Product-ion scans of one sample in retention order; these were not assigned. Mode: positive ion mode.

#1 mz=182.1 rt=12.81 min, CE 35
large [> 20 %]: 165.1, 136.1

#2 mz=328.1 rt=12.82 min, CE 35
large [> 20 %]: 310.9, 293.0 | small [≤ 20 %]: 166.2, 275.1, 249.0

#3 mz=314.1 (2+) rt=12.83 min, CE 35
large [> 20 %]: 369.2, 130.1, 498.2, 305.5, 249.6, 282.6 | small [≤ 20 %]: 296.4, 240.6, 136.2, 276.6

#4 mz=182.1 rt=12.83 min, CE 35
large [> 20 %]: 165.1, 136.1

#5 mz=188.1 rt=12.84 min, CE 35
large [> 20 %]: 170.0

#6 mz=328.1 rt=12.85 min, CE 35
large [> 20 %]: 310.9, 293.0 | small [≤ 20 %]: 166.1, 275.1

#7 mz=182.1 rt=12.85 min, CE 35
large [> 20 %]: 165.1, 136.1

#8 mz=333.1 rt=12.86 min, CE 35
large [> 20 %]: 289.1 | small [≤ 20 %]: 247.2, 271.2

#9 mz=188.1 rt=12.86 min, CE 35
large [> 20 %]: 170.1

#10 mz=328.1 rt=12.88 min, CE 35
large [> 20 %]: 310.9, 293.0 | small [≤ 20 %]: 166.1, 275.1

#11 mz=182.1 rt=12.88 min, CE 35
large [> 20 %]: 165.0, 136.1

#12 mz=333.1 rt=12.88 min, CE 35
large [> 20 %]: 289.2 | small [≤ 20 %]: 271.1, 247.3

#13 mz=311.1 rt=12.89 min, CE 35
large [> 20 %]: 292.9, 275.1 | small [≤ 20 %]: 229.1

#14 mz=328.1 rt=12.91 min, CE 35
large [> 20 %]: 310.9, 292.9 | small [≤ 20 %]: 166.1, 275.0

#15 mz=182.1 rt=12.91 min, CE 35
large [> 20 %]: 165.1, 136.1

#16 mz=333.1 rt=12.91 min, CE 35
large [> 20 %]: 289.1 | small [≤ 20 %]: 247.2, 271.3

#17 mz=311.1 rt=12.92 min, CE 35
large [> 20 %]: 292.9, 275.1

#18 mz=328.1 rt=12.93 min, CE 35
large [> 20 %]: 310.9, 293.0 | small [≤ 20 %]: 166.1, 310.3, 275.2, 249.0

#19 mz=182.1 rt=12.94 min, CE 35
large [> 20 %]: 165.1, 136.1

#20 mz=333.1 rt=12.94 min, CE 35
large [> 20 %]: 289.2 | small [≤ 20 %]: 271.3, 247.3

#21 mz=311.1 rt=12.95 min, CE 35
large [> 20 %]: 292.9, 275.0

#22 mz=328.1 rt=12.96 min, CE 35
large [> 20 %]: 310.8, 293.0 | small [≤ 20 %]: 166.1, 248.9, 275.1

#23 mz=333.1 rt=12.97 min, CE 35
large [> 20 %]: 289.1 | small [≤ 20 %]: 271.2, 247.1

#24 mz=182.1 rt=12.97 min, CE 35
large [> 20 %]: 165.1, 136.1

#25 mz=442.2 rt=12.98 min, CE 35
large [> 20 %]: 132.0 | small [≤ 20 %]: 293.0, 275.1, 311.0

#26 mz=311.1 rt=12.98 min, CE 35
large [> 20 %]: 293.0, 275.2 | small [≤ 20 %]: 292.4, 229.3, 249.2

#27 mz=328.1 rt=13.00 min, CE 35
large [> 20 %]: 310.9, 293.0, 166.0 | small [≤ 20 %]: 248.9, 275.1

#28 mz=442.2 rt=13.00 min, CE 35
large [> 20 %]: 132.1, 292.9 | small [≤ 20 %]: 275.2, 310.8

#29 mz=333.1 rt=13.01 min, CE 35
large [> 20 %]: 289.1 | small [≤ 20 %]: 271.2, 247.3

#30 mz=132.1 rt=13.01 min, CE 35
large [> 20 %]: 87.0 | small [≤ 20 %]: 86.2

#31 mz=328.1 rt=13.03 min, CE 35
large [> 20 %]: 310.9, 293.0, 166.1 | small [≤ 20 %]: 249.0, 275.1

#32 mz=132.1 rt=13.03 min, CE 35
large [> 20 %]: 87.0 | small [≤ 20 %]: 86.1

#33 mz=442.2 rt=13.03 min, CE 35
large [> 20 %]: 132.0, 293.0 | small [≤ 20 %]: 311.0, 275.2, 424.3

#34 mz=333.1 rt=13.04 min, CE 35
large [> 20 %]: 289.2 | small [≤ 20 %]: 271.3, 247.1

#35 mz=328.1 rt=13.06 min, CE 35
large [> 20 %]: 310.9, 293.0, 166.1 | small [≤ 20 %]: 275.1

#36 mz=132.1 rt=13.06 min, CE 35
large [> 20 %]: 87.0 | small [≤ 20 %]: 86.1

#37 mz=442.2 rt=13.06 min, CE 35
large [> 20 %]: 132.1, 293.1 | small [≤ 20 %]: 275.2, 310.8, 424.3

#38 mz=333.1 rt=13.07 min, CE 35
large [> 20 %]: 289.1 | small [≤ 20 %]: 247.2, 271.2

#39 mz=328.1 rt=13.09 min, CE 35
large [> 20 %]: 310.9, 293.0 | small [≤ 20 %]: 166.1, 275.1

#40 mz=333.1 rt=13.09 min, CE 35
large [> 20 %]: 289.1 | small [≤ 20 %]: 247.2, 271.3

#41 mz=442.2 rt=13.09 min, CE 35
large [> 20 %]: 132.1, 293.0 | small [≤ 20 %]: 310.9, 275.2

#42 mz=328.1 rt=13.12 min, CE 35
large [> 20 %]: 310.9, 293.0 | small [≤ 20 %]: 166.1, 275.0

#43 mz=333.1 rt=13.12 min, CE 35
large [> 20 %]: 289.2 | small [≤ 20 %]: 247.3, 271.2

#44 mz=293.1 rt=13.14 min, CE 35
large [> 20 %]: 275.1 | small [≤ 20 %]: 247.1, 231.1

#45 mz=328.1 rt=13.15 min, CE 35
large [> 20 %]: 310.9, 293.0, 166.1 | small [≤ 20 %]: 275.1

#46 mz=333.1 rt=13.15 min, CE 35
large [> 20 %]: 289.1 | small [≤ 20 %]: 247.1, 271.1

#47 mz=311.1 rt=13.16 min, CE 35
large [> 20 %]: 293.0, 275.1

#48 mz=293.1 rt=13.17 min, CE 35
large [> 20 %]: 275.1 | small [≤ 20 %]: 247.0, 231.0

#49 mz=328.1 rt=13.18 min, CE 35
large [> 20 %]: 310.9, 293.0, 166.1 | small [≤ 20 %]: 275.1

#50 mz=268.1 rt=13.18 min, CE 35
large [> 20 %]: 136.1

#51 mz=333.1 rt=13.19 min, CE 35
large [> 20 %]: 289.2 | small [≤ 20 %]: 247.1, 271.2

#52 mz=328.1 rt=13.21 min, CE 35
large [> 20 %]: 310.9, 166.1, 293.0 | small [≤ 20 %]: 275.2

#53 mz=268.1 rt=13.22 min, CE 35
large [> 20 %]: 136.0

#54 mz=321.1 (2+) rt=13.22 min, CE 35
large [> 20 %]: 383.2, 256.7, 130.1, 512.1, 312.6, 289.7 | small [≤ 20 %]: 423.2, 552.2, 280.7, 247.7

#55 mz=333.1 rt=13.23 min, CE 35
large [> 20 %]: 289.1 | small [≤ 20 %]: 271.2, 247.2

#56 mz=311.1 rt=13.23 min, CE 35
large [> 20 %]: 293.0, 275.1 | small [≤ 20 %]: 265.0, 292.4, 136.0, 148.0, 294.2, 276.2, 267.2, 266.1

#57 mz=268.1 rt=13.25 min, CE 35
large [> 20 %]: 136.0 | small [≤ 20 %]: 137.1, 150.1

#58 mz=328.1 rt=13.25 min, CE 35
large [> 20 %]: 310.9, 166.1, 293.0 | small [≤ 20 %]: 275.1

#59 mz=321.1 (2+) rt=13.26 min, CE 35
large [> 20 %]: 383.2, 256.7, 512.2, 130.1, 312.5, 289.7 | small [≤ 20 %]: 423.3, 552.2, 303.2, 275.1

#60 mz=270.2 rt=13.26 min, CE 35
large [> 20 %]: 253.0

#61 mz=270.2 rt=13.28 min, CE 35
large [> 20 %]: 252.9

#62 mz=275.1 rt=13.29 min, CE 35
large [> 20 %]: 257.1 | small [≤ 20 %]: 231.2, 131.1, 258.2, 153.0, 185.1, 171.2, 230.0, 247.2, 196.2

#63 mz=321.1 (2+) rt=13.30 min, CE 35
large [> 20 %]: 383.2, 256.7, 130.1, 512.2, 312.5, 289.7 | small [≤ 20 %]: 275.2, 552.3, 423.3, 303.2

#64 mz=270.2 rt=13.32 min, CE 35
large [> 20 %]: 253.0

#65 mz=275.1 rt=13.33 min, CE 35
large [> 20 %]: 257.1, 185.1 | small [≤ 20 %]: 258.1, 171.1, 233.3, 239.3, 153.1, 230.3, 131.0, 196.2

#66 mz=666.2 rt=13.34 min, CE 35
large [> 20 %]: 649.0, 648.4, 630.6 | small [≤ 20 %]: 459.0, 537.2, 536.4, 516.8, 364.9, 456.7, 285.0

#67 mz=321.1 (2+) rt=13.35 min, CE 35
large [> 20 %]: 256.8, 383.2, 130.0, 512.2, 312.6, 289.7 | small [≤ 20 %]: 513.2, 313.4, 552.2, 247.7

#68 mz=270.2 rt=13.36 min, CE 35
large [> 20 %]: 252.8 | small [≤ 20 %]: 217.0

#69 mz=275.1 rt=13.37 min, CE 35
large [> 20 %]: 257.2, 258.2 | small [≤ 20 %]: 185.1, 196.2, 233.3, 229.2, 200.2, 197.2, 230.1, 228.6

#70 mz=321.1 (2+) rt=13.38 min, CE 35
large [> 20 %]: 256.8, 383.3, 130.0, 312.7, 512.2, 289.8 | small [≤ 20 %]: 384.2, 552.2, 513.3, 247.8

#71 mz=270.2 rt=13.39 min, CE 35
large [> 20 %]: 253.0 | small [≤ 20 %]: 252.3, 217.1

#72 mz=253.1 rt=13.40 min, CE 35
large [> 20 %]: 217.0, 136.1, 162.9, 235.0, 236.1 | small [≤ 20 %]: 145.1, 224.2, 199.1, 211.2, 225.2

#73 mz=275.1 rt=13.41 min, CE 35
large [> 20 %]: 257.1, 258.2 | small [≤ 20 %]: 185.1, 230.2, 265.8, 260.6, 259.3, 243.4, 231.1, 229.1

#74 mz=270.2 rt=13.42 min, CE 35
large [> 20 %]: 252.9 | small [≤ 20 %]: 217.0

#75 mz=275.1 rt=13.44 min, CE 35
large [> 20 %]: 257.1, 230.2, 196.2 | small [≤ 20 %]: 258.2, 215.0, 185.2, 266.0, 247.1, 229.2, 243.2

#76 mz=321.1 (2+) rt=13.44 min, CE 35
large [> 20 %]: 383.2, 256.7, 512.2, 130.1, 312.5, 289.7, 303.1 | small [≤ 20 %]: 275.2, 552.2, 423.1

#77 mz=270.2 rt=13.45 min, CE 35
large [> 20 %]: 252.9 | small [≤ 20 %]: 217.0, 137.0

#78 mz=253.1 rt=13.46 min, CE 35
large [> 20 %]: 136.1, 236.2, 235.2 | small [≤ 20 %]: 217.0, 163.1, 225.1, 145.1, 210.2, 211.2

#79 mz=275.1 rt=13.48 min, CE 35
large [> 20 %]: 257.0 | small [≤ 20 %]: 243.3, 265.9, 199.1, 229.0, 196.2, 230.1, 258.1, 200.2, 260.4

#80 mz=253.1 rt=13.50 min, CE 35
large [> 20 %]: 136.0, 236.2, 162.9 | small [≤ 20 %]: 235.1, 145.1, 217.0, 199.2, 225.2, 207.2

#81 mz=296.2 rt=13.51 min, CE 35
large [> 20 %]: 278.1, 251.2, 287.0, 279.2, 250.0 | small [≤ 20 %]: 280.4, 233.1, 267.2, 281.2, 254.3

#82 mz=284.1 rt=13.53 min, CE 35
large [> 20 %]: 152.1 | small [≤ 20 %]: 266.9

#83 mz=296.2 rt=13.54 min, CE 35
large [> 20 %]: 278.2, 251.2, 286.9, 279.1, 250.1, 233.1 | small [≤ 20 %]: 281.3, 296.1, 284.2, 221.3

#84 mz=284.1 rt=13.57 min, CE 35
large [> 20 %]: 152.0, 267.0 | small [≤ 20 %]: 266.3, 169.1

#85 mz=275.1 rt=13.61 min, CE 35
large [> 20 %]: 257.0 | small [≤ 20 %]: 243.2, 213.3, 196.2, 230.1, 185.0, 131.1, 258.1, 260.2, 261.2

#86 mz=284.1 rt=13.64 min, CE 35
large [> 20 %]: 267.0, 266.4, 152.1 | small [≤ 20 %]: 105.0, 265.2, 239.2, 180.2, 169.2, 163.2, 134.1

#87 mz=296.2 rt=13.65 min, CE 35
large [> 20 %]: 278.1, 251.2, 286.6, 279.1, 281.3, 250.1 | small [≤ 20 %]: 287.4, 284.2, 267.5, 260.2

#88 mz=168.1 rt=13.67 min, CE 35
large [> 20 %]: 126.0, 151.1 | small [≤ 20 %]: 152.1, 146.2, 127.0, 154.9

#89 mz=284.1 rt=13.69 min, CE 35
large [> 20 %]: 266.9, 152.1 | small [≤ 20 %]: 105.1, 266.2, 169.2, 239.2, 265.5, 238.1, 163.0, 255.3

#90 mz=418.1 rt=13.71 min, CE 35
large [> 20 %]: 374.2, 400.2, 356.3, 332.3, 170.1 | small [≤ 20 %]: 152.1, 338.3, 134.1

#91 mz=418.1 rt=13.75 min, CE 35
large [> 20 %]: 374.3, 400.2, 356.3, 332.2, 170.2 | small [≤ 20 %]: 152.1, 338.2, 134.1

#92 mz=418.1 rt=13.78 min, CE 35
large [> 20 %]: 374.3, 400.2, 356.3, 332.2, 170.1 | small [≤ 20 %]: 152.2, 338.2, 134.0

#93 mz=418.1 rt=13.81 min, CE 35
large [> 20 %]: 374.2, 400.2, 356.2, 332.3, 170.1 | small [≤ 20 %]: 152.1, 338.2, 134.1

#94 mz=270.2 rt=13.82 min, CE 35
large [> 20 %]: 253.1, 252.4 | small [≤ 20 %]: 270.3, 241.1

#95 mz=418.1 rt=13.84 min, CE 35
large [> 20 %]: 374.3, 400.2, 356.2, 332.3, 170.2 | small [≤ 20 %]: 152.1, 338.2, 134.2

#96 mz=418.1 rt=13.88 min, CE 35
large [> 20 %]: 374.3, 400.2, 356.3, 332.3, 170.2 | small [≤ 20 %]: 152.1, 338.3, 134.1

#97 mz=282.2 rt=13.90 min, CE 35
large [> 20 %]: 229.0 | small [≤ 20 %]: 163.0, 264.1, 247.1, 134.2

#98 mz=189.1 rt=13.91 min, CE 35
large [> 20 %]: 86.1 | small [≤ 20 %]: 168.2

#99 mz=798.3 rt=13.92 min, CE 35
large [> 20 %]: 633.3, 649.1, 754.0, 718.4, 668.8, 780.3, 735.0, 789.5, 669.5, 422.5

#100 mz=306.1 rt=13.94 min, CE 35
large [> 20 %]: 144.0 | small [≤ 20 %]: 164.1, 145.1

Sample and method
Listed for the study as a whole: Medicago truncatula, blank sample
MS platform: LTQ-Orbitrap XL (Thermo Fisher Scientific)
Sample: cultivar: Jemalong A17; tissue: shoot; organism: Medicago truncatula; treatment: Unlabeled
Study: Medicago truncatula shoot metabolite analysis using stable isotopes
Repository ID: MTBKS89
